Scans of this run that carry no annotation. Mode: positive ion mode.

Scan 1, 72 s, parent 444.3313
+++ (>50%): 397.200 | ++ (10-50%): 207.101 / 263.128 / 315.181 / 419.184 / 427.304 / 444.330 | + (<10%): 121.064 / 133.085 / 165.090 / 199.111 / 209.118 / 233.192 / 277.214 / 397.327 / 419.306

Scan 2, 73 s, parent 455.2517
+++ (>50%): 59.064 / 397.202 / 419.185 / 444.333 | ++ (10-50%): 119.087 / 207.100 / 263.128 / 315.179 / 427.303 / 455.252 | + (<10%): 133.085 / 147.081 / 165.092 / 209.116 / 233.190 / 277.228 / 419.297 / 419.326

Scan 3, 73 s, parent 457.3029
+++ (>50%): 397.202 / 427.307 / 444.331 / 455.168 / 455.250 / 457.302 | ++ (10-50%): 59.063 / 161.134 / 315.181 / 419.187 | + (<10%): 119.084 / 135.079 / 156.139 / 207.105 / 263.126 / 277.216 / 399.250 / 455.308

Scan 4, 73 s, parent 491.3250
+++ (>50%): 472.341 / 491.324 | ++ (10-50%): 184.074 / 397.204 / 444.335 / 455.246 / 457.301 | + (<10%): 263.131 / 315.181 / 419.181 / 427.309 / 455.164 / 455.183 / 457.251 / 472.170 / 472.276

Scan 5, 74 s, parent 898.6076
+++ (>50%): 898.610 | ++ (10-50%): 743.436 / 787.461 | + (<10%): 133.087 / 291.232 / 617.428 / 634.452 / 881.584

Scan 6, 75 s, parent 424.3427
+++ (>50%): 424.339 | ++ (10-50%): 133.065 / 149.023 / 249.112 / 271.156 / 383.281 / 400.254 / 400.302 | + (<10%): 85.030 / 165.090 / 167.033 / 199.075 / 239.151 / 300.162 / 365.274 / 391.188 / 391.282 / 407.337

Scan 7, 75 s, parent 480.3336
+++ (>50%): 424.339 | ++ (10-50%): 271.156 / 383.280 | + (<10%): 121.066 / 133.087 / 149.026 / 165.095 / 231.104 / 239.149 / 249.112 / 300.169 / 351.097 / 391.180 / 391.281 / 400.209 / 400.253 / 400.310 / 463.235

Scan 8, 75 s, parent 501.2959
+++ (>50%): 59.063 / 424.339 / 501.299 | ++ (10-50%): 383.276 / 400.300 / 480.250 / 486.355 | + (<10%): 249.108 / 271.159 / 383.293 / 391.214 / 391.286 / 400.255 / 407.160 / 439.133 / 463.227 / 484.353 / 486.398

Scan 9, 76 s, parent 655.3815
+++ (>50%): 655.379 | ++ (10-50%): 184.073 / 568.338 | + (<10%): 424.343 / 501.299 / 550.324 / 653.302

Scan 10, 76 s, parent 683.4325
+++ (>50%): 655.379 | ++ (10-50%): 568.341 / 683.431

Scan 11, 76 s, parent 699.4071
+++ (>50%): 699.404 | ++ (10-50%): 655.380 / 683.430 | + (<10%): 568.335

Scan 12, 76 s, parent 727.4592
+++ (>50%): 699.406 | ++ (10-50%): 655.380 / 683.430 / 727.458 | + (<10%): 568.332

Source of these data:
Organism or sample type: Mus musculus
Material: retinal tissue
Time: 1 year old
Sex: male
Method: QTOF positive mode
Title: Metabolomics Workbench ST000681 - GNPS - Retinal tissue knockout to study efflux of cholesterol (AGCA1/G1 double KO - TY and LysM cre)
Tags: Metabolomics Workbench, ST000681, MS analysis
